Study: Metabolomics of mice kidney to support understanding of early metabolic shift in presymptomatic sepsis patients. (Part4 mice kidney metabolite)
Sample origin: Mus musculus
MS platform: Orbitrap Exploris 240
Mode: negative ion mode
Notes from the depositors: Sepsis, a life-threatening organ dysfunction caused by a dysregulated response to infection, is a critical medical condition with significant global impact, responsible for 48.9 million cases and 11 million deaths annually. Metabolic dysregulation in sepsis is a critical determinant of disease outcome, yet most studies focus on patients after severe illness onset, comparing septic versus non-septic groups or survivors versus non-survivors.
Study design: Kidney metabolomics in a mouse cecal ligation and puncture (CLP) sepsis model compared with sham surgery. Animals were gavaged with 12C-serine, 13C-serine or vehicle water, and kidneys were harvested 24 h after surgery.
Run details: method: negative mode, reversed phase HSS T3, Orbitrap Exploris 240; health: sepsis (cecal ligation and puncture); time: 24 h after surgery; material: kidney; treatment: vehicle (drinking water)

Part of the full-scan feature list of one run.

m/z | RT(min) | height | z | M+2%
617.297 | 5.52 | 1.3e6 | 1 | -
318.052 | 5.52 | 8.9e5 | 1 | 6
513.129 | 5.52 | 5.7e5 | 1 | -
436.118 | 5.55 | 1.6e6 | 1 | 6
482.123 | 5.55 | 7.9e5 | 1 | -
320.173 | 5.55 | 6.3e5 | 1 | -
371.266 | 5.56 | 6.1e5 | 1 | -
164.072 | 5.57 | 5.0e6 | 1 | -
231.932 | 5.57 | 3.9e6 | - | -
187.942 | 5.57 | 3.2e6 | - | -
712.220 | 5.57 | 2.3e6 | 1 | 11
593.147 | 5.57 | 2.2e6 | 1 | 6
68.996 | 5.57 | 2.0e6 | - | -
429.074 | 5.57 | 1.7e6 | 1 | 12
547.141 | 5.57 | 1.1e6 | 1 | -
351.005 | 5.57 | 1.0e6 | 1 | -
445.120 | 5.57 | 9.6e5 | 1 | -
373.209 | 5.57 | 8.5e5 | - | -
147.045 | 5.57 | 7.7e5 | 1 | -
381.155 | 5.57 | 7.2e5 | 1 | 31
419.047 | 5.57 | 7.0e5 | 1 | 33
428.068 | 5.58 | 3.6e6 | - | -
474.073 | 5.58 | 1.4e6 | 1 | 5
310.002 | 5.58 | 1.0e6 | 1 | 5
244.130 | 5.58 | 7.5e5 | 1 | -
299.973 | 5.58 | 6.2e5 | 1 | 33
89.024 | 5.58 | 6.2e5 | - | -
247.112 | 5.59 | 7.4e6 | 1 | 5
258.146 | 5.59 | 8.0e5 | 1 | -
511.108 | 5.59 | 7.4e5 | 1 | 7
630.182 | 5.59 | 6.7e5 | 1 | -
308.994 | 5.60 | 8.7e5 | - | -
145.931 | 5.61 | 1.2e6 | 1 | -
286.177 | 5.61 | 8.6e5 | 1 | -
201.124 | 5.64 | 1.6e6 | 1 | -
206.973 | 5.64 | 5.7e5 | 1 | -
293.114 | 5.66 | 2.1e6 | 1 | -
279.135 | 5.67 | 3.2e6 | 1 | -
239.053 | 5.67 | 5.7e5 | 1 | 9
217.119 | 5.69 | 6.7e6 | 1 | 1
187.109 | 5.69 | 7.9e5 | 1 | -
332.183 | 5.71 | 7.6e5 | 1 | -
231.135 | 5.72 | 8.6e5 | 1 | -
244.130 | 5.74 | 2.8e6 | 1 | -
131.035 | 5.75 | 7.5e5 | - | -
712.473 | 5.75 | 6.6e5 | 1 | -
279.135 | 5.77 | 8.2e5 | 1 | -
471.294 | 5.78 | 5.7e5 | 1 | -
218.103 | 5.79 | 3.3e7 | 1 | 1
437.214 | 5.79 | 1.8e7 | 1 | 4
112.986 | 5.79 | 7.2e6 | 1 | -
332.096 | 5.79 | 5.6e6 | 1 | 2
258.146 | 5.79 | 4.7e6 | 1 | -
490.126 | 5.79 | 1.3e6 | 1 | 10
259.130 | 5.79 | 9.8e5 | 1 | -
306.992 | 5.79 | 9.0e5 | - | -
202.079 | 5.79 | 6.7e5 | 1 | -
89.024 | 5.79 | 5.7e5 | - | -
235.109 | 5.80 | 1.5e6 | 1 | -
271.015 | 5.80 | 5.7e5 | - | -
382.101 | 5.81 | 8.9e5 | 1 | -
247.112 | 5.82 | 1.2e6 | 1 | 4
358.198 | 5.83 | 1.4e6 | 1 | -
286.177 | 5.83 | 6.8e5 | 1 | -
187.109 | 5.85 | 2.2e6 | 1 | -
245.114 | 5.85 | 6.1e5 | 1 | -
221.093 | 5.86 | 2.3e6 | 1 | -
201.124 | 5.87 | 1.3e7 | 1 | -
346.047 | 5.87 | 1.4e6 | 1 | -
336.018 | 5.87 | 8.2e5 | 1 | 37
492.145 | 5.87 | 6.8e5 | - | -
403.256 | 5.87 | 6.0e5 | - | -
502.174 | 5.87 | 5.9e5 | - | -
231.135 | 5.89 | 9.5e6 | 1 | 1
463.278 | 5.89 | 1.1e6 | 1 | -
345.128 | 5.89 | 7.5e5 | 1 | -
304.130 | 5.89 | 6.1e5 | 1 | -
330.052 | 5.89 | 5.8e5 | - | -
172.991 | 5.94 | 6.2e5 | - | -
253.119 | 5.95 | 7.1e5 | 1 | -
229.156 | 5.96 | 1.0e7 | 1 | 1
459.319 | 5.96 | 1.2e6 | 1 | -
374.078 | 5.96 | 8.0e5 | 1 | -
259.130 | 5.98 | 9.8e6 | 1 | 1
330.204 | 5.99 | 1.3e6 | 1 | -
245.114 | 6.02 | 3.0e6 | 1 | -
227.104 | 6.02 | 2.5e6 | 1 | -
300.193 | 6.04 | 9.3e5 | 1 | -
129.056 | 6.05 | 1.7e6 | 1 | -
371.230 | 6.05 | 7.0e5 | 1 | -
233.096 | 6.06 | 1.7e6 | 1 | -
319.097 | 6.06 | 9.1e5 | 1 | -
251.104 | 6.07 | 4.1e6 | 1 | -
293.151 | 6.07 | 3.0e6 | 1 | -
584.758 | 6.07 | 7.0e5 | 2 | -
278.115 | 6.09 | 3.1e6 | 1 | -
302.172 | 6.10 | 1.1e6 | 1 | -
330.204 | 6.11 | 2.3e6 | 1 | -
292.130 | 6.11 | 1.5e6 | 1 | -
374.078 | 6.11 | 8.1e5 | 1 | -
357.251 | 6.11 | 6.0e5 | 1 | -
261.128 | 6.13 | 6.6e6 | 1 | 4
221.093 | 6.13 | 1.3e6 | 1 | -
491.291 | 6.13 | 8.9e5 | 1 | -
288.157 | 6.13 | 7.4e5 | 1 | -
274.120 | 6.14 | 6.6e5 | 1 | -
203.082 | 6.16 | 1.5e6 | 1 | -
300.193 | 6.16 | 1.4e6 | 1 | -
378.167 | 6.16 | 6.3e5 | 1 | -
530.356 | 6.16 | 5.8e5 | 1 | -
229.156 | 6.17 | 1.6e7 | 1 | 1
293.151 | 6.17 | 3.6e6 | 1 | -
459.319 | 6.17 | 2.4e6 | 1 | 4
190.054 | 6.19 | 3.0e6 | 1 | 4
346.162 | 6.19 | 7.4e5 | 1 | -
509.213 | 6.19 | 7.3e5 | 1 | 34
265.119 | 6.20 | 8.7e6 | 1 | -
235.109 | 6.20 | 8.3e6 | 1 | -
129.056 | 6.21 | 4.2e6 | 1 | -
582.362 | 6.22 | 6.3e5 | 1 | -
302.172 | 6.24 | 9.7e5 | 1 | -
330.167 | 6.24 | 7.0e5 | 1 | -
261.128 | 6.25 | 5.8e6 | 1 | 4
293.114 | 6.25 | 5.0e6 | 1 | -
523.263 | 6.25 | 6.2e5 | 1 | -
488.273 | 6.26 | 5.9e5 | 1 | -
279.099 | 6.29 | 1.3e6 | 1 | -
261.088 | 6.29 | 8.6e5 | 1 | -
273.146 | 6.30 | 1.8e6 | 1 | -
372.214 | 6.30 | 5.6e5 | - | -
692.293 | 6.31 | 7.0e5 | 1 | -
300.193 | 6.31 | 5.6e5 | 1 | -
229.156 | 6.32 | 4.8e7 | 1 | 1
459.319 | 6.32 | 1.2e7 | 1 | 4
558.236 | 6.32 | 1.4e6 | 1 | -
548.207 | 6.32 | 7.3e5 | - | -
530.356 | 6.32 | 7.2e5 | 1 | -
202.079 | 6.32 | 6.7e5 | - | -
364.049 | 6.32 | 6.2e5 | 1 | 30
374.078 | 6.33 | 1.9e6 | 1 | -
293.151 | 6.33 | 1.1e6 | 1 | -
676.325 | 6.35 | 8.8e5 | 2 | -
263.140 | 6.38 | 5.1e6 | 1 | -
387.189 | 6.38 | 5.7e5 | 1 | -
327.135 | 6.39 | 7.9e5 | 1 | -
364.188 | 6.40 | 4.4e6 | 1 | 2
619.274 | 6.41 | 1.2e6 | 1 | -
300.193 | 6.42 | 7.0e5 | 1 | -
699.405 | 6.42 | 5.9e5 | 1 | -
261.128 | 6.43 | 2.8e6 | 1 | -
178.051 | 6.44 | 6.0e6 | 1 | -
293.151 | 6.45 | 5.0e6 | 1 | -
232.119 | 6.46 | 7.6e6 | 1 | -
146.082 | 6.46 | 3.8e6 | 1 | -
68.996 | 6.46 | 1.8e6 | - | -
246.992 | 6.47 | 3.5e6 | 1 | 5
390.134 | 6.47 | 7.6e5 | 1 | -
243.171 | 6.49 | 1.2e7 | 1 | -
487.350 | 6.49 | 1.7e6 | - | -
388.094 | 6.49 | 5.7e5 | 1 | -
505.307 | 6.50 | 1.3e6 | - | -
332.165 | 6.50 | 6.6e5 | 1 | -
261.128 | 6.51 | 8.5e6 | 1 | 4
523.263 | 6.51 | 1.5e6 | 1 | -
525.276 | 6.52 | 2.8e6 | 1 | -
230.997 | 6.52 | 2.4e6 | 1 | -
614.316 | 6.52 | 1.3e6 | 1 | -
263.140 | 6.53 | 2.3e7 | 1 | 1
527.288 | 6.53 | 5.1e6 | 1 | 6
408.063 | 6.53 | 1.1e6 | 1 | -
649.393 | 6.53 | 9.4e5 | 1 | -
295.112 | 6.54 | 1.6e6 | 1 | -
358.198 | 6.54 | 6.0e5 | 1 | -
489.236 | 6.54 | 6.0e5 | - | -
188.093 | 6.54 | 5.8e5 | - | -
655.416 | 6.55 | 1.0e6 | 1 | -
343.198 | 6.56 | 1.5e6 | 1 | -
385.246 | 6.56 | 1.3e6 | 1 | 3
302.151 | 6.57 | 1.9e6 | 1 | -
330.204 | 6.57 | 1.6e6 | 1 | -
327.135 | 6.58 | 1.7e6 | 1 | -
316.188 | 6.58 | 1.5e6 | 1 | -
729.383 | 6.58 | 1.2e6 | 1 | -
599.197 | 6.58 | 9.0e5 | 1 | -
531.209 | 6.58 | 7.3e5 | 1 | -
521.181 | 6.58 | 7.1e5 | 1 | 30
546.330 | 6.58 | 6.4e5 | 1 | -
243.171 | 6.59 | 3.8e7 | 1 | 1
487.350 | 6.59 | 1.3e7 | 1 | 5
357.164 | 6.59 | 6.3e5 | 1 | -
300.193 | 6.61 | 2.2e6 | 1 | -
388.094 | 6.61 | 1.6e6 | 1 | -
544.372 | 6.61 | 1.5e6 | 1 | -
588.398 | 6.61 | 9.9e5 | 1 | -
586.268 | 6.61 | 8.3e5 | 1 | -
286.177 | 6.61 | 7.8e5 | 1 | -
578.356 | 6.61 | 6.8e5 | 1 | -
371.266 | 6.62 | 7.1e5 | 1 | -
444.226 | 6.62 | 6.1e5 | - | -
89.024 | 6.62 | 5.9e5 | - | -
333.113 | 6.63 | 1.0e6 | - | -
259.130 | 6.64 | 1.5e6 | 1 | -
705.408 | 6.64 | 1.5e6 | 1 | 34
192.067 | 6.64 | 1.3e6 | - | -
715.436 | 6.64 | 8.5e5 | 1 | -
669.431 | 6.64 | 8.2e5 | 1 | -
783.424 | 6.64 | 7.9e5 | - | -
732.427 | 6.64 | 7.3e5 | 1 | -
485.223 | 6.64 | 6.3e5 | 1 | -
429.236 | 6.64 | 6.2e5 | 1 | -
316.188 | 6.66 | 1.7e6 | 1 | -
514.325 | 6.66 | 1.3e6 | 1 | -
314.209 | 6.66 | 6.2e5 | 1 | -
360.214 | 6.66 | 5.8e5 | 1 | -
558.388 | 6.68 | 7.6e5 | 1 | -
344.183 | 6.68 | 6.8e5 | 1 | -
243.171 | 6.69 | 4.1e7 | 1 | 1
487.350 | 6.69 | 1.5e7 | 1 | 4
388.094 | 6.69 | 1.8e6 | 1 | -
586.268 | 6.69 | 8.8e5 | 1 | -
358.198 | 6.69 | 7.4e5 | 1 | -
202.079 | 6.69 | 6.3e5 | - | -
357.164 | 6.69 | 6.0e5 | 1 | -
295.112 | 6.70 | 2.4e6 | 1 | 5
330.204 | 6.70 | 1.1e6 | 1 | -
364.188 | 6.70 | 1.1e6 | 1 | -
539.291 | 6.70 | 7.3e5 | - | -
633.365 | 6.70 | 7.3e5 | - | -
574.382 | 6.70 | 5.6e5 | - | -
273.146 | 6.73 | 1.3e6 | 1 | -
521.335 | 6.73 | 5.8e5 | 1 | -
316.167 | 6.74 | 1.7e6 | 1 | -
121.030 | 6.74 | 8.4e5 | - | -
259.130 | 6.75 | 8.5e5 | - | -
334.177 | 6.75 | 7.0e5 | 1 | -
243.135 | 6.76 | 1.4e6 | 1 | -
656.367 | 6.76 | 6.9e5 | 1 | 9
521.298 | 6.76 | 6.3e5 | - | -
277.156 | 6.77 | 1.5e7 | 1 | 2
555.319 | 6.77 | 3.4e6 | 1 | 7
360.193 | 6.77 | 1.1e6 | 1 | -
422.078 | 6.77 | 9.2e5 | - | -
675.364 | 6.78 | 6.3e5 | 2 | -
677.425 | 6.79 | 1.0e6 | 1 | 7
549.218 | 6.79 | 6.0e5 | - | -
513.254 | 6.80 | 3.7e6 | 1 | 5
435.239 | 6.80 | 2.6e6 | 1 | 31
445.267 | 6.80 | 2.3e6 | 1 | 4
399.261 | 6.80 | 2.1e6 | 1 | -
462.257 | 6.80 | 1.4e6 | 1 | -
728.493 | 6.80 | 9.7e5 | - | -
314.172 | 6.80 | 7.7e5 | 1 | -
328.224 | 6.82 | 5.7e6 | 1 | 2
316.167 | 6.82 | 2.0e6 | 1 | -
442.217 | 6.82 | 1.6e6 | 1 | -
657.456 | 6.82 | 1.1e6 | 1 | -
364.201 | 6.82 | 6.3e5 | - | -
499.289 | 6.83 | 7.0e5 | - | -
314.209 | 6.84 | 1.4e6 | 1 | -
186.114 | 6.84 | 9.4e5 | 1 | -
606.388 | 6.84 | 8.2e5 | 1 | -
592.372 | 6.84 | 6.5e5 | 1 | -
277.156 | 6.85 | 1.5e7 | 1 | -
555.319 | 6.85 | 3.9e6 | 1 | 6
422.078 | 6.85 | 1.0e6 | 1 | -
663.409 | 6.85 | 8.9e5 | 1 | -
570.326 | 6.85 | 8.4e5 | 1 | -
606.303 | 6.85 | 5.9e5 | 1 | 37
300.193 | 6.86 | 7.0e5 | 1 | -
499.239 | 6.86 | 6.0e5 | 1 | 10
748.462 | 6.87 | 1.0e6 | 1 | -
584.292 | 6.87 | 9.8e5 | 1 | 6
506.275 | 6.87 | 7.6e5 | 1 | -
626.356 | 6.87 | 7.2e5 | 1 | 9
470.299 | 6.87 | 6.4e5 | 1 | -
516.304 | 6.87 | 6.0e5 | 1 | -
443.251 | 6.88 | 1.4e6 | 1 | -
429.236 | 6.88 | 7.4e5 | 1 | -
357.214 | 6.89 | 6.7e5 | 1 | -
330.204 | 6.90 | 9.1e5 | 1 | -
401.241 | 6.90 | 8.6e5 | 1 | -
314.209 | 6.91 | 1.0e6 | - | -
454.267 | 6.91 | 9.6e5 | 1 | -
528.341 | 6.91 | 6.9e5 | 1 | -
564.318 | 6.91 | 6.7e5 | 1 | 32
642.332 | 6.91 | 6.3e5 | - | -
516.286 | 6.91 | 5.9e5 | 1 | 18
311.140 | 6.92 | 3.0e6 | 1 | -
300.193 | 6.92 | 6.5e5 | 1 | -
316.167 | 6.94 | 3.4e6 | 1 | -
358.198 | 6.94 | 6.8e5 | 1 | 65
433.246 | 6.96 | 1.1e6 | 1 | -
202.108 | 6.97 | 1.0e6 | - | -
378.203 | 6.97 | 6.2e5 | 1 | 7
563.234 | 6.97 | 5.9e5 | 1 | -
527.270 | 6.98 | 1.7e6 | 1 | -
459.283 | 6.98 | 1.4e6 | 1 | -
549.218 | 6.98 | 1.1e6 | 1 | -
413.277 | 6.98 | 1.0e6 | 1 | -
449.254 | 6.98 | 1.0e6 | 1 | 34
435.225 | 6.98 | 9.5e5 | 1 | -
364.188 | 6.98 | 8.6e5 | 1 | 8
471.202 | 6.98 | 7.8e5 | 1 | 31
476.273 | 6.98 | 6.7e5 | 1 | -
342.240 | 7.00 | 2.2e6 | 1 | 2
171.066 | 7.00 | 7.2e5 | - | -
172.098 | 7.00 | 7.0e5 | - | -
173.082 | 7.01 | 7.8e5 | 1 | -
350.151 | 7.01 | 7.1e5 | 1 | -
644.345 | 7.02 | 8.3e5 | 1 | 9
374.212 | 7.05 | 9.5e5 | 1 | -
557.331 | 7.06 | 1.5e6 | 1 | 6
561.255 | 7.10 | 6.4e5 | 1 | -
372.214 | 7.17 | 2.9e6 | 1 | -
486.207 | 7.17 | 8.9e5 | 1 | -
626.339 | 7.17 | 7.0e5 | 1 | -
376.224 | 7.18 | 1.1e6 | 1 | 6
100.934 | 7.19 | 1.9e6 | - | -
298.943 | 7.23 | 9.0e6 | 1 | 4
138.020 | 7.24 | 8.9e5 | 1 | -
187.098 | 7.29 | 5.0e6 | 1 | -
223.028 | 7.29 | 6.6e5 | - | -
171.103 | 7.32 | 9.4e5 | 1 | -
100.934 | 7.36 | 1.8e6 | - | -
253.051 | 7.38 | 5.8e5 | 1 | -
412.207 | 7.39 | 1.0e6 | 1 | -
344.219 | 7.39 | 9.6e5 | 1 | -
361.209 | 7.39 | 6.7e5 | 1 | -
298.214 | 7.39 | 6.2e5 | 1 | -
625.430 | 7.41 | 1.3e6 | 1 | 8
671.435 | 7.41 | 8.3e5 | 1 | 9
404.186 | 7.55 | 1.0e6 | 1 | -
68.996 | 7.59 | 1.4e6 | - | -
145.931 | 7.67 | 7.7e5 | - | -
100.934 | 7.69 | 3.6e6 | - | -
242.176 | 7.73 | 3.3e6 | 1 | -
297.047 | 7.74 | 1.1e6 | - | -
413.975 | 7.74 | 6.0e5 | 1 | 11
68.996 | 7.75 | 1.6e6 | - | -
383.982 | 7.82 | 4.2e6 | 1 | 11
373.953 | 7.82 | 1.7e6 | 1 | 37
100.934 | 7.86 | 4.7e6 | - | -
129.936 | 7.86 | 1.5e6 | - | -
145.931 | 7.91 | 1.7e6 | - | -
135.902 | 7.96 | 1.4e6 | - | -
293.176 | 7.97 | 7.7e5 | 1 | -
207.139 | 8.01 | 7.9e5 | 1 | -
145.931 | 8.08 | 1.9e6 | - | -
100.934 | 8.09 | 3.5e6 | - | -
112.986 | 8.09 | 3.1e6 | - | -
127.870 | 8.12 | 6.0e5 | - | -
100.934 | 8.13 | 2.8e6 | - | -
145.931 | 8.18 | 2.0e6 | - | -
458.001 | 8.27 | 2.4e6 | 1 | 17
447.972 | 8.27 | 9.6e5 | 1 | 46
68.996 | 8.30 | 1.4e6 | - | -
100.934 | 8.36 | 4.9e6 | - | -
177.957 | 8.38 | 7.9e5 | - | -
265.148 | 8.50 | 3.5e6 | 1 | 4
215.868 | 8.52 | 1.3e6 | - | -
100.934 | 8.53 | 4.7e6 | - | -
235.926 | 8.54 | 2.3e6 | - | -
145.931 | 8.55 | 2.4e6 | 1 | -
297.153 | 8.55 | 2.0e6 | 1 | 4
225.897 | 8.55 | 1.9e6 | - | -
221.947 | 8.55 | 1.6e6 | - | -
127.870 | 8.55 | 8.3e5 | - | -
167.928 | 8.55 | 6.4e5 | - | -
227.894 | 8.55 | 6.3e5 | - | -
211.918 | 8.56 | 1.2e6 | - | -
217.866 | 8.56 | 8.3e5 | - | -
100.934 | 8.57 | 3.0e6 | - | -
125.873 | 8.57 | 1.3e6 | - | -
135.902 | 8.60 | 2.2e6 | - | -
125.873 | 8.64 | 1.3e6 | - | -
137.899 | 8.66 | 7.2e5 | - | -
100.934 | 8.69 | 3.9e6 | - | -
206.973 | 8.76 | 7.3e5 | 1 | -
68.996 | 8.77 | 1.9e6 | - | -
556.228 | 8.79 | 2.1e6 | - | -
546.199 | 8.79 | 8.8e5 | - | -
68.996 | 8.80 | 2.7e6 | - | -
536.171 | 8.80 | 8.3e5 | 1 | 48
547.281 | 8.80 | 7.6e5 | - | -
411.305 | 8.81 | 4.5e7 | 1 | 5
457.311 | 8.81 | 4.0e7 | 1 | 5
823.618 | 8.81 | 1.2e7 | 1 | 16
112.986 | 8.81 | 5.6e6 | - | -
525.299 | 8.81 | 4.3e6 | 1 | 4
447.282 | 8.81 | 3.8e6 | 1 | 33
474.301 | 8.81 | 3.7e6 | 1 | -
479.293 | 8.81 | 3.0e6 | 1 | 6
845.600 | 8.81 | 2.8e6 | 1 | 16
202.079 | 8.81 | 1.7e6 | 1 | -
723.482 | 8.81 | 1.5e6 | 1 | 13
511.230 | 8.81 | 1.4e6 | 1 | 8
540.234 | 8.81 | 1.2e6 | 1 | 8
876.529 | 8.81 | 1.1e6 | 1 | 25
130.944 | 8.81 | 1.0e6 | - | -
470.288 | 8.81 | 1.0e6 | 1 | -
